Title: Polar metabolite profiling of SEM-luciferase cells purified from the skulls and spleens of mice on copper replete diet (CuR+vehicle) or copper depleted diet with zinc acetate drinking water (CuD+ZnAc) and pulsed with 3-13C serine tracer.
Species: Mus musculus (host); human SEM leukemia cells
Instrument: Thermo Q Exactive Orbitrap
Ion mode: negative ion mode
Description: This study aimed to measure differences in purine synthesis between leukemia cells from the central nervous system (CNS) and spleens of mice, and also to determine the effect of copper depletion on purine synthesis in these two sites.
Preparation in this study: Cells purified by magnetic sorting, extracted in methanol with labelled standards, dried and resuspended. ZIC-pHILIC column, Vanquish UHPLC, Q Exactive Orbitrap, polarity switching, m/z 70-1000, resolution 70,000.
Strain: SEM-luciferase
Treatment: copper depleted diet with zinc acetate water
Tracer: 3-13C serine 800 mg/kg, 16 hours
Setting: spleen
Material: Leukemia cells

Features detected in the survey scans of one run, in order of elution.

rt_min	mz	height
11.98	91.717	4.0e5
11.98	91.022	2.7e5
12.00	154.985	7.4e5
12.00	92.998	3.9e5
12.00	132.031	3.9e5
12.00	94.993	3.2e5
12.02	108.004	2.8e6
12.02	107.992	2.6e6
12.02	219.969	2.4e6
12.02	153.989	1.1e6
12.02	201.041	8.9e5
12.02	474.898	6.3e5
12.02	235.943	4.4e5
12.02	273.026	3.5e5
12.02	105.022	3.4e5
12.03	153.991	3.4e6
12.03	154.997	2.9e6
12.03	135.987	2.8e6
12.03	156.001	2.3e6
12.03	98.490	2.1e6
12.03	460.901	1.8e6
12.03	107.996	1.1e6
12.03	153.945	8.8e5
12.03	123.994	7.1e5
12.03	153.986	6.0e5
12.03	187.025	5.1e5
12.03	155.977	5.1e5
12.03	96.004	5.1e5
12.03	124.004	4.9e5
12.03	344.978	3.5e5
12.05	154.002	2.4e6
12.05	197.999	2.3e6
12.05	197.913	1.6e6
12.05	154.006	1.4e6
12.05	198.064	1.4e6
12.05	154.994	1.3e6
12.05	154.050	9.8e5
12.05	82.996	6.3e5
12.05	98.991	5.3e5
12.05	201.982	3.0e5
12.07	247.010	1.3e6
12.07	167.989	5.5e5
12.07	153.982	3.4e5
12.09	123.986	3.3e5
12.11	197.911	1.4e6
12.11	236.998	6.7e5
12.11	197.951	5.0e5
12.11	132.030	3.1e5
12.13	153.991	2.6e6
12.13	153.992	1.7e6
12.13	154.048	8.0e5
12.13	156.004	6.7e5
12.13	338.990	5.5e5
12.13	307.990	5.4e5
12.13	170.996	4.4e5
12.13	107.026	2.6e5
12.15	154.009	5.9e5
12.15	363.039	3.8e5
12.15	354.961	3.0e5
12.15	269.213	2.5e5
12.17	337.042	9.4e5
12.17	459.907	5.6e5
12.17	73.030	4.6e5
12.17	124.023	3.0e5
12.17	102.028	2.0e5
12.19	481.979	6.6e5
12.19	106.993	3.3e5
12.21	259.046	6.3e5
12.23	127.004	3.3e6
12.23	85.030	2.8e6
12.23	101.025	2.6e6
12.23	99.009	2.0e6
12.23	349.042	1.6e6
12.23	110.025	1.4e6
12.23	174.013	1.4e6
12.23	381.049	7.5e5
12.23	357.028	6.0e5
12.23	230.530	3.2e5
12.23	276.983	3.1e5
12.23	287.042	2.9e5
12.23	351.058	2.6e5
12.23	131.024	2.0e5
12.23	159.067	1.9e5
12.23	365.995	1.7e5
12.23	375.039	1.5e5
12.25	80.965	1.8e6
12.25	175.021	5.3e5
12.25	102.056	2.3e5
12.27	339.058	1.7e6
12.27	319.032	1.2e6
12.27	251.470	5.8e5
12.27	461.059	5.7e5
12.27	257.031	4.5e5
12.27	249.062	2.1e5
12.27	516.967	2.0e5
12.27	461.904	1.8e5
12.27	287.924	1.8e5
12.27	476.896	1.7e5
12.27	139.976	1.3e5
12.27	351.013	1.1e5
12.29	112.988	9.9e5
12.29	98.967	6.5e5
12.29	267.073	6.3e5
12.29	153.992	4.5e5
12.29	350.976	3.5e5
12.29	189.041	3.3e5
12.29	233.031	3.1e5
12.29	175.033	3.0e5
12.29	264.953	2.7e5
12.29	396.972	2.7e5
12.29	230.981	1.8e5
12.29	337.332	1.6e5
12.29	174.963	8.4e4
12.31	190.036	2.4e5
12.31	154.051	1.9e5
12.31	207.051	1.2e5
12.31	523.076	1.1e5
12.31	334.051	9.3e4
12.31	166.044	9.1e4
12.31	368.057	8.6e4
12.33	217.036	2.7e5
12.33	251.042	1.6e5
12.33	170.119	1.1e5
12.33	81.046	1.1e5
12.33	405.069	1.0e5
12.35	96.960	3.2e6
12.35	229.977	1.5e6
12.35	449.059	2.8e5
12.35	207.030	2.7e5
12.35	139.004	2.6e5
12.35	142.027	1.6e5
12.35	390.983	1.2e5
12.35	213.041	1.1e5
12.35	243.052	8.1e4
12.37	383.048	4.8e5
12.37	141.997	1.1e5
12.37	123.057	1.0e5
12.37	402.013	9.5e4
12.39	219.051	2.9e5
12.39	91.030	1.2e5
12.39	222.041	1.0e5
12.40	315.037	2.2e5
12.40	261.062	1.7e5
12.40	278.999	1.2e5
12.42	392.049	9.1e5
12.42	217.019	8.8e5
12.42	118.999	2.4e5
12.42	308.982	2.1e5
12.42	175.036	9.9e4
12.42	139.040	9.9e4
12.44	96.960	2.7e6
12.44	158.010	1.7e5
12.44	125.900	1.7e5
12.44	94.983	1.4e5
12.44	108.022	1.4e5
12.44	121.041	1.1e5
12.44	281.016	1.0e5
12.44	454.093	9.9e4
12.44	182.994	9.5e4
12.44	193.015	7.7e4
12.46	172.026	2.9e6
12.46	249.026	2.0e5
12.46	225.041	1.3e5
12.46	202.073	8.4e4
12.46	271.228	8.2e4
12.48	88.988	2.3e6
12.48	201.041	2.6e5
12.48	154.004	2.5e5
12.48	229.036	1.5e5
12.48	235.985	1.2e5
12.48	114.937	1.2e5
12.48	116.987	1.2e5
12.48	150.020	1.0e5
12.48	198.013	9.0e4
12.48	155.990	7.6e4
12.50	127.004	2.5e6
12.50	169.015	5.7e5
12.50	293.016	3.9e5
12.50	427.941	1.6e5
12.50	390.033	1.5e5
12.50	144.976	1.2e5
12.50	276.037	1.1e5
12.50	100.012	1.1e5
12.50	130.015	1.1e5
12.50	215.093	1.0e5
12.50	236.933	9.5e4
12.50	267.036	9.1e4
12.50	146.025	8.8e4
12.50	512.956	7.0e4
12.52	261.026	4.5e5
12.52	125.900	1.9e5
12.52	416.948	1.7e5
12.52	394.993	1.5e5
12.52	152.012	1.2e5
12.52	367.008	1.0e5
12.54	117.987	6.3e5
12.54	341.074	4.5e5
12.54	301.021	1.2e5
12.54	202.036	9.5e4
12.54	415.028	9.0e4
12.54	109.030	8.0e4
12.54	131.024	7.1e4
12.56	97.030	2.3e5
12.56	118.987	2.3e5
12.56	138.965	1.8e5
12.56	116.979	1.3e5
12.56	170.046	1.0e5
12.56	391.053	9.1e4
12.56	183.007	7.2e4
12.58	158.994	1.9e5
12.58	218.020	1.7e5
12.58	426.059	1.7e5
12.58	102.028	1.4e5
12.60	315.996	4.3e5
12.60	216.052	1.2e5
12.60	127.052	1.1e5
12.60	127.999	1.1e5
12.60	142.015	1.0e5
12.60	148.994	1.0e5
12.60	197.959	8.1e4
12.62	268.047	2.1e5
12.62	256.956	1.8e5
12.62	219.987	1.4e5
12.62	290.033	1.1e5
12.62	265.057	1.1e5
12.62	146.994	9.4e4
12.62	169.051	8.4e4
12.64	427.055	8.7e5
12.64	173.029	1.9e5
12.64	240.052	1.5e5
12.64	565.100	1.5e5
12.64	461.059	9.9e4
12.64	110.036	9.3e4
12.66	96.970	2.5e6
12.66	112.988	8.7e5
12.66	361.043	4.8e5
12.66	103.004	4.4e5
12.66	323.063	3.7e5
12.66	125.900	2.4e5
12.66	115.999	1.8e5
12.66	276.988	1.7e5
12.66	381.032	1.4e5
12.66	128.010	1.2e5
12.66	151.052	1.1e5
12.66	229.000	1.0e5
12.66	201.114	1.0e5
12.66	87.045	9.9e4
12.66	154.963	7.7e4
12.68	337.042	1.8e6
12.68	321.047	4.8e5
12.68	138.969	2.6e5
12.68	318.892	1.2e5
12.68	163.041	9.9e4
12.68	102.020	8.9e4
12.68	116.072	8.9e4
12.70	181.015	3.3e5
12.70	387.058	1.7e5
12.70	353.037	1.1e5
12.70	228.161	9.7e4
12.70	294.994	9.6e4
12.70	198.063	7.9e4
12.70	95.986	7.7e4
12.72	490.876	1.4e5
12.72	205.072	9.0e4
12.72	163.062	8.7e4
12.72	193.015	8.6e4
12.74	229.959	3.2e6
12.74	186.041	8.9e4
12.74	146.025	7.1e4
12.76	185.969	4.7e5
12.76	451.074	2.8e5
12.76	199.062	9.2e4
12.76	492.874	9.2e4
12.78	191.057	1.2e5
12.78	428.934	1.1e5
12.78	165.997	7.4e4
12.80	426.939	6.6e5
12.80	579.029	1.6e5
12.80	169.008	1.2e5
12.80	247.035	1.2e5
12.80	139.015	1.1e5
12.80	343.032	9.0e4
12.80	155.072	7.7e4
12.82	515.090	2.0e5
12.82	276.037	1.3e5
12.82	235.046	1.2e5
12.82	431.048	9.8e4
12.82	150.056	7.5e4
12.84	349.043	7.0e5
12.84	231.052	2.5e5
12.84	405.069	9.9e4
12.84	206.164	8.4e4
12.85	543.954	7.6e5
12.85	521.985	7.6e5
12.85	309.047	1.2e5
12.85	184.062	1.1e5
12.85	196.026	1.0e5
12.85	118.952	9.0e4
12.85	91.717	7.3e4
12.87	369.009	2.2e5
12.87	223.025	1.1e5
12.87	164.989	1.1e5
12.87	219.969	9.8e4
12.89	271.473	3.9e5
12.89	382.024	8.0e4
12.89	185.119	7.3e4
12.91	245.031	2.0e6
12.91	187.966	7.0e5
12.91	100.004	2.0e5
12.91	208.977	1.4e5
12.91	327.858	1.3e5
12.91	198.017	1.3e5
12.91	95.986	1.1e5
12.91	97.041	9.7e4
12.91	565.937	8.5e4
12.91	205.000	8.1e4
12.93	111.009	2.7e6
12.93	143.976	3.5e5
12.93	125.900	2.5e5
12.93	380.987	1.7e5
12.93	154.004	1.5e5
12.93	345.059	1.3e5
12.93	421.064	9.2e4
12.93	199.062	8.4e4
12.93	253.003	7.9e4
12.93	170.083	6.6e4
12.95	231.015	3.0e5
12.95	166.999	1.8e5
12.95	203.020	1.5e5
12.95	199.025	1.3e5
12.95	124.004	1.2e5
12.95	294.994	1.2e5
12.95	239.141	9.7e4
12.95	243.015	9.4e4
12.97	80.965	1.5e6
12.97	88.988	1.5e6
12.97	303.037	5.2e5
12.97	139.004	2.7e5
12.97	442.018	1.3e5
12.97	305.064	1.2e5
12.97	121.041	1.0e5
12.97	263.042	7.4e4
12.99	313.005	5.4e5
12.99	285.026	2.9e5
12.99	175.017	2.9e5
12.99	533.079	2.2e5
12.99	362.052	1.2e5
12.99	213.041	9.7e4
12.99	269.249	7.6e4
12.99	127.077	6.7e4
13.01	173.046	2.6e5
13.01	203.057	2.3e5
13.01	301.021	2.0e5
13.01	312.009	1.7e5
13.01	241.036	1.4e5
13.01	205.036	1.3e5
13.03	101.025	2.1e6
13.03	197.997	3.1e5
13.03	210.973	3.0e5
13.03	197.980	2.8e5
13.03	219.015	2.7e5
13.03	175.033	2.4e5
13.03	206.046	9.8e4
13.03	227.093	9.3e4
13.03	341.197	8.3e4
13.03	228.161	7.9e4
13.05	142.999	2.5e6
13.05	124.988	8.6e5
13.05	160.026	1.0e5
13.05	228.015	7.2e4
13.07	351.058	2.7e5
13.07	570.999	1.0e5
13.07	268.047	8.4e4
13.07	426.059	7.9e4
13.09	117.020	1.7e6
13.09	112.988	8.2e5
13.09	140.983	2.2e5
13.09	146.018	1.8e5
13.09	210.987	1.7e5
13.09	375.039	1.2e5
13.09	249.026	1.2e5
13.09	265.057	1.1e5
13.09	170.119	9.6e4
13.09	110.036	8.9e4
13.09	150.056	7.6e4
13.09	165.031	7.2e4
13.09	231.088	6.9e4
13.11	111.009	2.4e6
13.11	105.019	1.3e6
13.11	215.998	3.5e5
13.11	591.086	1.3e5
13.11	372.972	9.4e4
13.11	287.042	9.2e4
13.11	229.987	8.7e4
13.11	196.026	8.1e4
13.13	209.977	1.1e5
13.13	293.140	9.7e4
13.13	243.180	7.7e4
13.13	166.958	7.3e4
13.13	141.031	6.9e4
